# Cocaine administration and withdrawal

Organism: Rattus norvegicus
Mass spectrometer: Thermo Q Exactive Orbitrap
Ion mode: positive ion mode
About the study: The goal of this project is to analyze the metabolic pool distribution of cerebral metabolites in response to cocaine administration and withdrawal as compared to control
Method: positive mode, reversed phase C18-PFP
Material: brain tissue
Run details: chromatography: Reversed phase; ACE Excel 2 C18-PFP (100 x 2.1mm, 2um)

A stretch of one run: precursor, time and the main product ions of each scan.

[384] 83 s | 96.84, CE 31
strong (>30%): 69.16 79.15
medium (5-30%): 55.03 67.13 68.22
weak (<5%): 55.71 57.24 97.19

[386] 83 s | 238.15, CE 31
strong (>30%): 220.12
medium (5-30%): 192.17 194.14 221.10
weak (<5%): 178.14 193.33 195.13 202.12

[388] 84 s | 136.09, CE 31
strong (>30%): 118.99
medium (5-30%): 89.11
weak (<5%): 93.06 107.09

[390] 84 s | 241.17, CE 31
strong (>30%): 196.09
medium (5-30%): 84.09 128.09 144.11 197.14 213.17 222.13 241.19
weak (<5%): 70.18 85.17 98.21 126.02 129.21 152.13 158.24 168.14 220.09 223.20

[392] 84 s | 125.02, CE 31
strong (>30%): 107.08
medium (5-30%): 68.16 69.14 81.09 82.17 83.12 84.13 96.15 97.17 106.11 108.17 125.09
weak (<5%): 57.07 67.17 79.12 80.01 95.13 98.21

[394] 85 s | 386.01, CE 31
strong (>30%): 250.06
medium (5-30%): 134.06
weak (<5%): 137.10 232.16

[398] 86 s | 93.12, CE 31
strong (>30%): 75.07
medium (5-30%): 57.20

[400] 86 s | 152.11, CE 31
strong (>30%): 107.09 134.95
medium (5-30%): 93.10 108.17 109.12 123.12 124.11 133.15
weak (<5%): 59.16 89.17 95.20 105.21 110.22 121.08 125.14 136.08

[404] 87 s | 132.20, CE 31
strong (>30%): 86.12

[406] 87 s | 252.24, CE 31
strong (>30%): 229.21
medium (5-30%): 130.05 136.10 162.12 206.11 220.69 234.12 243.63
weak (<5%): 188.12 192.02 205.13 207.07 230.20 233.41 235.09

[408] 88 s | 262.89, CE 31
strong (>30%): 132.11
medium (5-30%): 86.26 173.04 174.15 186.93 188.19 216.15 217.11 230.99 244.06 245.04
weak (<5%): 130.93 202.14 213.06 226.12 234.10 235.16 248.95

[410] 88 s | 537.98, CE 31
strong (>30%): 245.02 406.77
medium (5-30%): 405.93 529.04
weak (<5%): 519.72 520.74
